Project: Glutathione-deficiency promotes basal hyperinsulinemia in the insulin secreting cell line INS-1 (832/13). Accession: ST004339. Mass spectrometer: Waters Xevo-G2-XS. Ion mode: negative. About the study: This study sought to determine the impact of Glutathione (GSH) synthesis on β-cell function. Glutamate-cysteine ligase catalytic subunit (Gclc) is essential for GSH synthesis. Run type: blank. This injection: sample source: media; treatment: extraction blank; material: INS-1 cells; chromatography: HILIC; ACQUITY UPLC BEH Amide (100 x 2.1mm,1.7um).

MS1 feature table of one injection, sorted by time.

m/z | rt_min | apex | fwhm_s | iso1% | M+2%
200.033 | 4.65 | 3.8e4 | 2 | - | -
216.046 | 4.65 | 7.4e3 | 2 | - | -
467.059 | 4.65 | 7.3e3 | 2 | 15 | -
184.058 | 4.65 | 5.6e3 | 3 | - | -
453.044 | 4.65 | 5.0e3 | 2 | - | -
510.103 | 4.65 | 4.1e3 | 2 | - | -
426.142 | 4.65 | 3.9e3 | 1 | - | -
565.036 | 4.65 | 3.8e3 | 2 | - | -
581.178 | 4.65 | 3.8e3 | 2 | 30 | 37
406.141 | 4.65 | 3.8e3 | 2 | - | -
198.073 | 4.66 | 1.5e4 | 6 | 9 | -
258.082 | 4.66 | 7.5e3 | 7 | - | -
372.199 | 4.66 | 7.0e3 | 2 | - | -
524.115 | 4.66 | 7.0e3 | 2 | - | -
315.141 | 4.66 | 6.5e3 | 3 | - | -
328.111 | 4.66 | 4.9e3 | 3 | - | -
622.095 | 4.66 | 3.2e3 | 2 | - | -
255.133 | 4.66 | 3.1e4 | 3 | 12 | -
383.263 | 4.66 | 1.4e4 | 1 | - | -
305.032 | 4.66 | 9.7e3 | 2 | - | -
294.036 | 4.66 | 7.6e3 | 4 | - | -
347.043 | 4.66 | 6.1e3 | 2 | - | -
471.031 | 4.66 | 4.8e3 | 2 | - | -
116.318 | 4.67 | 2.2e4 | 2 | - | -
121.087 | 4.67 | 1.5e4 | 3 | - | -
490.136 | 4.67 | 6.6e3 | 2 | 22 | -
433.079 | 4.67 | 6.0e3 | 2 | 19 | 21
373.055 | 4.67 | 5.7e3 | 2 | 16 | -
455.120 | 4.67 | 5.6e3 | 3 | 42 | -
588.115 | 4.67 | 4.9e3 | 3 | 28 | -
528.092 | 4.67 | 3.7e3 | 2 | - | -
251.107 | 4.67 | 3.2e4 | 4 | - | -
264.027 | 4.67 | 2.8e4 | 3 | - | -
315.999 | 4.67 | 4.6e3 | 3 | - | -
399.460 | 4.68 | 3.4e4 | 2 | - | -
408.126 | 4.68 | 1.8e4 | 3 | - | -
319.127 | 4.68 | 1.3e4 | 3 | 18 | -
656.081 | 4.68 | 1.1e4 | 2 | 29 | 29
360.472 | 4.68 | 5.9e3 | 2 | - | -
89.023 | 4.68 | 5.2e3 | 6 | - | -
400.409 | 4.68 | 3.8e3 | 2 | - | -
475.013 | 4.68 | 3.3e3 | 3 | - | -
403.093 | 4.68 | 3.2e3 | 2 | - | -
189.095 | 4.68 | 2.0e4 | 3 | - | -
180.955 | 4.68 | 1.7e4 | 2 | - | -
253.997 | 4.68 | 1.2e4 | 3 | 11 | 40
136.075 | 4.68 | 5.1e3 | 3 | - | -
134.059 | 4.68 | 3.7e3 | 6 | - | -
875.109 | 4.68 | 3.2e3 | 2 | - | -
119.048 | 4.69 | 3.8e4 | 3 | - | -
254.000 | 4.69 | 1.2e4 | 3 | 11 | 40
93.033 | 4.69 | 1.1e4 | 3 | 8 | -
188.092 | 4.69 | 1.0e4 | 6 | - | -
640.105 | 4.69 | 4.9e3 | 3 | 36 | 28
165.075 | 4.69 | 3.7e3 | 8 | - | -
300.027 | 4.69 | 3.4e3 | 5 | - | -
281.017 | 4.70 | 1.5e4 | 4 | 13 | -
166.080 | 4.70 | 8.6e3 | 3 | - | -
248.053 | 4.70 | 4.5e3 | 3 | - | -
262.068 | 4.70 | 1.7e4 | 5 | - | -
207.098 | 4.70 | 1.2e4 | 3 | - | -
522.138 | 4.70 | 6.0e3 | 5 | 31 | -
405.102 | 4.70 | 3.3e3 | 4 | - | -
303.110 | 4.71 | 3.8e4 | 5 | 15 | -
202.047 | 4.71 | 7.7e3 | 6 | - | -
203.081 | 4.72 | 8.6e3 | 5 | 15 | -
229.134 | 4.72 | 6.2e3 | 2 | - | -
247.061 | 4.72 | 4.3e3 | 2 | - | -
385.066 | 4.72 | 3.8e3 | 3 | - | -
196.059 | 4.73 | 2.1e4 | 4 | 15 | -
229.131 | 4.73 | 6.4e3 | 3 | - | -
196.062 | 4.73 | 2.1e4 | 3 | - | -
276.076 | 4.73 | 5.5e3 | 10 | - | -
274.086 | 4.73 | 3.9e3 | 3 | - | -
375.139 | 4.73 | 3.5e3 | 4 | - | -
349.094 | 4.74 | 2.0e4 | 9 | - | -
313.120 | 4.74 | 1.9e4 | 4 | 18 | -
265.043 | 4.74 | 8.5e3 | 4 | - | -
255.232 | 4.74 | 5.5e3 | 11 | 24 | -
373.127 | 4.74 | 3.8e3 | 4 | - | -
274.082 | 4.74 | 3.6e3 | 3 | - | -
94.979 | 4.74 | 3.3e3 | 22 | - | -
367.456 | 4.74 | 4.0e4 | 6 | - | -
401.076 | 4.74 | 1.3e4 | 3 | - | -
368.308 | 4.74 | 9.5e3 | 4 | - | -
570.159 | 4.74 | 3.7e3 | 4 | - | -
368.465 | 4.75 | 7.8e3 | 5 | - | -
172.956 | 4.75 | 3.3e3 | 7 | - | -
348.098 | 4.75 | 5.5e3 | 10 | - | -
493.182 | 4.75 | 5.3e3 | 3 | - | -
425.116 | 4.75 | 3.2e3 | 4 | - | -
148.040 | 4.76 | 4.4e3 | 2 | - | -
373.120 | 4.76 | 3.3e3 | 4 | - | -
545.154 | 4.76 | 2.9e4 | 3 | 26 | 16
506.163 | 4.76 | 6.6e3 | 3 | 29 | -
567.133 | 4.76 | 5.6e3 | 3 | 28 | -
371.102 | 4.76 | 3.6e3 | 4 | - | -
341.064 | 4.76 | 3.4e3 | 4 | - | -
408.124 | 4.77 | 3.4e4 | 3 | - | -
668.197 | 4.77 | 1.2e4 | 3 | 37 | -
571.168 | 4.77 | 1.1e4 | 2 | 38 | -
325.091 | 4.77 | 8.9e3 | 3 | - | -
424.100 | 4.77 | 7.9e3 | 3 | 42 | 18
394.109 | 4.77 | 7.8e3 | 3 | 28 | -
427.074 | 4.77 | 6.2e3 | 2 | 22 | -
465.170 | 4.77 | 5.2e3 | 4 | 42 | -
370.111 | 4.77 | 4.2e3 | 8 | - | -
551.156 | 4.77 | 3.9e3 | 3 | - | -
147.043 | 4.77 | 3.9e3 | 5 | - | -
166.065 | 4.77 | 3.9e3 | 2 | - | -
259.413 | 4.77 | 3.4e3 | 2 | - | -
585.203 | 4.77 | 3.3e3 | 2 | - | -
108.054 | 4.77 | 3.2e3 | 3 | - | -
652.224 | 4.77 | 4.0e4 | 2 | 30 | 8
149.059 | 4.77 | 2.5e4 | 2 | 11 | -
411.101 | 4.77 | 1.9e4 | 2 | 16 | -
435.150 | 4.77 | 1.7e4 | 2 | 21 | -
282.440 | 4.77 | 1.6e4 | 1 | - | -
384.080 | 4.77 | 1.6e4 | 2 | - | -
168.081 | 4.77 | 1.5e4 | 2 | 14 | -
206.343 | 4.77 | 1.4e4 | 2 | - | -
264.123 | 4.77 | 1.4e4 | 2 | - | -
141.070 | 4.77 | 1.3e4 | 2 | - | -
1024.348 | 4.77 | 8.4e3 | 3 | 55 | 24
174.091 | 4.77 | 8.1e3 | 3 | - | -
1040.325 | 4.77 | 6.0e3 | 2 | 50 | 27
158.096 | 4.77 | 5.9e3 | 2 | - | -
386.080 | 4.77 | 5.0e3 | 2 | - | -
291.058 | 4.77 | 4.4e3 | 3 | - | -
532.176 | 4.77 | 4.3e3 | 3 | 44 | -
716.224 | 4.77 | 4.3e3 | 2 | 38 | -
436.148 | 4.77 | 4.1e3 | 3 | - | -
289.071 | 4.77 | 4.1e3 | 7 | - | -
342.155 | 4.77 | 3.8e3 | 3 | 25 | -
118.065 | 4.77 | 3.6e3 | 2 | - | -
142.064 | 4.77 | 3.6e3 | 3 | - | -
94.028 | 4.77 | 3.4e3 | 3 | - | -
204.101 | 4.77 | 3.3e3 | 2 | - | -
894.264 | 4.77 | 3.3e3 | 2 | 53 | -
674.205 | 4.77 | 3.2e3 | 3 | - | -
228.100 | 4.78 | 6.1e3 | 3 | - | -
229.141 | 4.78 | 7.2e3 | 3 | - | -
842.235 | 4.78 | 3.4e3 | 1 | - | -
357.105 | 4.79 | 4.1e4 | 2 | 15 | -
493.123 | 4.79 | 3.0e4 | 2 | 22 | 11
454.132 | 4.79 | 2.2e4 | 3 | 21 | -
826.254 | 4.79 | 6.9e3 | 2 | 47 | -
373.079 | 4.79 | 5.8e3 | 2 | 18 | -
714.247 | 4.79 | 3.9e3 | 3 | - | -
387.115 | 4.79 | 3.3e3 | 3 | - | -
331.089 | 4.79 | 2.5e4 | 4 | 13 | -
306.088 | 4.79 | 1.6e4 | 8 | - | -
247.061 | 4.79 | 5.3e3 | 6 | - | -
347.067 | 4.79 | 5.1e3 | 3 | - | -
644.143 | 4.79 | 4.6e3 | 2 | 33 | 20
470.111 | 4.79 | 3.9e3 | 2 | - | -
245.092 | 4.80 | 3.3e4 | 3 | 12 | -
321.145 | 4.80 | 1.5e4 | 3 | 18 | -
516.156 | 4.80 | 1.1e4 | 2 | - | -
628.171 | 4.80 | 1.1e4 | 2 | 31 | 11
518.130 | 4.80 | 1.1e4 | 3 | 21 | -
183.092 | 4.80 | 6.9e3 | 3 | 15 | -
157.096 | 4.80 | 4.2e3 | 4 | - | -
517.144 | 4.80 | 3.9e3 | 2 | - | -
396.118 | 4.80 | 3.8e3 | 2 | - | -
408.090 | 4.81 | 7.7e3 | 2 | - | -
446.058 | 4.81 | 3.3e3 | 2 | - | -
133.051 | 4.81 | 2.2e4 | 3 | - | -
128.784 | 4.81 | 2.0e4 | 2 | - | -
284.077 | 4.81 | 7.6e3 | 3 | - | -
132.047 | 4.81 | 5.7e3 | 3 | - | -
597.080 | 4.81 | 4.3e3 | 2 | 25 | -
339.068 | 4.81 | 4.0e3 | 3 | - | -
430.083 | 4.82 | 1.4e4 | 3 | 18 | -
210.036 | 4.82 | 1.1e4 | 3 | 13 | -
279.362 | 4.82 | 7.6e3 | 2 | - | -
581.109 | 4.82 | 4.6e3 | 3 | 29 | -
559.115 | 4.82 | 3.8e3 | 2 | - | -
150.015 | 4.82 | 3.2e3 | 3 | - | -
146.045 | 4.83 | 1.8e4 | 3 | - | -
214.070 | 4.83 | 1.5e4 | 11 | - | -
464.168 | 4.83 | 8.6e3 | 4 | - | -
491.168 | 4.83 | 6.8e3 | 4 | - | -
297.070 | 4.84 | 3.5e4 | 2 | 14 | -
562.206 | 4.84 | 3.6e3 | 5 | - | -
353.135 | 4.84 | 5.4e3 | 2 | - | -
408.123 | 4.84 | 3.7e3 | 2 | - | -
535.202 | 4.84 | 3.5e3 | 3 | 39 | -
404.090 | 4.85 | 1.9e4 | 1 | - | -
552.217 | 4.85 | 1.7e4 | 1 | - | -
586.204 | 4.85 | 1.6e4 | 1 | 24 | -
141.016 | 4.85 | 1.3e4 | 3 | 6 | -
292.140 | 4.85 | 7.1e3 | 2 | 19 | -
119.072 | 4.85 | 4.2e3 | 2 | - | -
130.086 | 4.85 | 2.8e4 | 2 | 8 | -
644.265 | 4.85 | 9.4e3 | 2 | 35 | 18
573.227 | 4.85 | 9.1e3 | 2 | 27 | 16
671.263 | 4.85 | 7.8e3 | 2 | 37 | -
742.300 | 4.85 | 6.2e3 | 2 | - | -
202.108 | 4.85 | 5.6e3 | 1 | - | -
